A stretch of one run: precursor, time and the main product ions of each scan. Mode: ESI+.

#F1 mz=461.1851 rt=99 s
20-100%	461.1859,433.1529,401.1554,281.1769
5-20%	341.2086,321.0186,405.1417,341.1302,223.0493,279.1263,377.0870,356.9641,405.1170
0-5%	147.1261,349.0604,338.8891,433.1310,255.0586,400.9763,401.2223,329.0139,245.0038,236.9304,405.1250,340.9336,433.1841,321.0052,416.2100,281.2062,321.0424,215.1469

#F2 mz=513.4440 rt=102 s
20-100%	327.2023,328.2045,496.3896,457.1484,133.0842,89.0605
5-20%	177.1112,134.0875,178.1145,283.1731
0-5%	239.1442,221.1402,453.1759,240.1520,511.7989,250.9915,284.1746,409.1604,184.0727,222.1394,309.1963

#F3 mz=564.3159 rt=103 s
20-100%	564.3220,88.1129
5-20%	413.2084,547.2708,547.3239,133.0614
0-5%	435.1580,504.1161,477.2095,119.0893,413.1872,423.3228,229.0039,279.1237,547.2979,547.2055,460.1765,88.9862

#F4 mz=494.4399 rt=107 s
20-100%	494.4363,88.1116,435.1731,477.2208
5-20%	229.0004,421.2259,365.1691,308.1112,165.0315,183.0447,434.1546
0-5%	477.2054,477.3310,364.1759

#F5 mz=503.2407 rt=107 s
20-100%	503.2451,119.0846
5-20%	406.3643,105.0716,383.2037,459.1690,423.4199
0-5%	398.9634,88.1154,355.1515,81.0363,69.0363,443.1557,133.0770,119.0436

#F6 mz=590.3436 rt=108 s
20-100%	435.1693,590.3429,491.2270,229.0011,510.4352
5-20%	474.1379,379.1070,435.2020,473.2740,532.3199,88.1110
0-5%	100.1121,493.4089,133.0829,183.0417,530.1346,417.1490,532.3583,510.4736,283.1738,413.0999,327.2903,165.0333,588.4561,493.3890,165.0482,57.0710

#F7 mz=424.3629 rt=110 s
20-100%	424.3597,239.1476,407.3357
5-20%	133.0852,89.0606
0-5%	177.1138,151.0945,195.1235,364.1857,407.2495,85.0301,57.0718,71.0891,239.2181

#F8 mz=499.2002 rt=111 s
20-100%	457.1544,439.1685
5-20%	393.1762,250.9905
0-5%	438.9280,373.9599,272.9180,59.0636

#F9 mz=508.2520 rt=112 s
20-100%	435.1701,229.0045,491.2357,367.2828
5-20%	379.0971,508.2548,183.0421,117.0095,165.0319,207.1751
0-5%	151.1105,491.2811,491.3061,435.2192,490.1883,285.0550

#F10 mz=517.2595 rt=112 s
20-100%	517.2570,119.0843,458.2950,458.2763
5-20%	133.0705,457.2842,105.0741,397.1423,263.1363,383.1926
0-5%	104.1070

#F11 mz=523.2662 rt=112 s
20-100%	523.2719
5-20%	59.0622
0-5%	184.0773,105.1081

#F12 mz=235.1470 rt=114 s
20-100%	220.1252,235.1458,205.1004,86.0973
5-20%	179.1054,203.0809,57.0714,218.1081,202.0746,190.0768,189.0727
0-5%	219.1082,219.1200,200.0972,204.0930,174.0842

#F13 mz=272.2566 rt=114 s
20-100%	254.2463,272.2593
5-20%	255.1361,100.0779,86.0624
0-5%	212.2238,255.1888,71.0873,135.1152,102.1201,81.0665,107.0863,100.0716

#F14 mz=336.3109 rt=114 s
20-100%	151.0962,319.2894,89.0618
5-20%	133.0853,169.1584
0-5%	71.0870,235.1723,95.0927,97.1007,69.0736,169.1646,107.0731,81.0697

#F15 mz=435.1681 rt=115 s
20-100%	435.1725,229.0024,183.0412
5-20%	165.0302,379.1048,117.0092,147.0186,417.1693
0-5%	83.0515,159.0213,135.0123,129.0087,147.1187,82.9886,215.0841,71.0480,198.9946,361.0951,210.9888,57.0713

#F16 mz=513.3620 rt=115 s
20-100%	457.1518,513.3663
5-20%	185.0790,184.0748
0-5%	186.0732,495.3566,393.1818,104.1077,105.1072,250.9781

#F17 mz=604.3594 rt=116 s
20-100%	604.3674,88.1128
0-5%	463.3805

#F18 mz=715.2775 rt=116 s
20-100%	616.1743
5-20%	655.1351,611.1495
0-5%	557.1738,614.2192,715.2729,557.1522,614.1894,654.1007,655.0864,655.1823,473.2584

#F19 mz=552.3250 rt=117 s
20-100%	552.3209,88.1138
5-20%	237.1557,493.2282,492.1725
0-5%	455.1613,119.0915,119.0850

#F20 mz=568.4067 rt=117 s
20-100%	510.3547
5-20%	568.4077,184.0725,492.3449
0-5%	104.1076,433.2775

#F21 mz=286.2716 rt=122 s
20-100%	286.2750,258.2829,251.2025
5-20%	268.2632,237.1668,269.2145,268.2778
0-5%	240.2674,237.1780,269.2050,155.0839,244.1310,88.1136,135.0786,59.0621,188.1082,72.0477,157.0950,269.2226,269.2439,269.2570,131.0911,117.0497,184.9670,160.1766,127.1101,113.0374,62.0581,57.0763,143.0807,138.9743,55.0586,100.1153,71.0848,269.1667,251.1215

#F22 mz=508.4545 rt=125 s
20-100%	491.2231,379.0966,435.1585,508.4535,378.0906
5-20%	323.0353,88.1118,322.0334,377.0945
0-5%	434.1687,147.0186,491.2907,490.2182,434.1461,175.0144,224.0546,125.0016,104.1092,434.1789,491.3173,117.0199,321.0309,321.0196

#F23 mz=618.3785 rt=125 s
20-100%	618.3793,88.1128
0-5%	559.1677,531.2770

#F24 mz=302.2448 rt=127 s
20-100%	302.2486
5-20%	180.9755,200.9689
0-5%	101.0569,163.0758

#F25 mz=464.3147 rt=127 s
20-100%	464.3165
5-20%	292.2988,446.3044,310.3120,431.0945
0-5%	88.1135,431.0593,390.2805,207.0265,88.1219,155.0264,429.0880,173.0172

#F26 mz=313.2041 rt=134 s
20-100%	295.1933,149.0222,91.0554,205.0852
0-5%	210.1439,65.0381,149.0448,65.0463,221.1183

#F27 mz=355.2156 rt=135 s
20-100%	295.1951
5-20%	355.2177
0-5%	313.2028,296.2031,294.2613

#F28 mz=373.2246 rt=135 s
20-100%	295.1991,356.1145,338.2735,264.2401
5-20%	295.1802,271.9320,225.1389,95.0848,356.3105,356.2932
0-5%	133.0644

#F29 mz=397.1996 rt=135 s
20-100%	296.1970,295.1940,397.1952,119.0853,356.2212,315.1693
5-20%	315.1433,356.2479
0-5%	65.0446,380.3051,356.1787

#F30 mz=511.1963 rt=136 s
20-100%	511.2022,455.1281
5-20%	453.1978,451.2291,455.1532,184.0761
0-5%	237.1938,185.0785

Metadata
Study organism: Homo sapiens
Dataset: Metabolomics Workbench ST000708 - GNPS - Metabolic effects of weight reduction of very low energy diet vs dietary counseling
Repository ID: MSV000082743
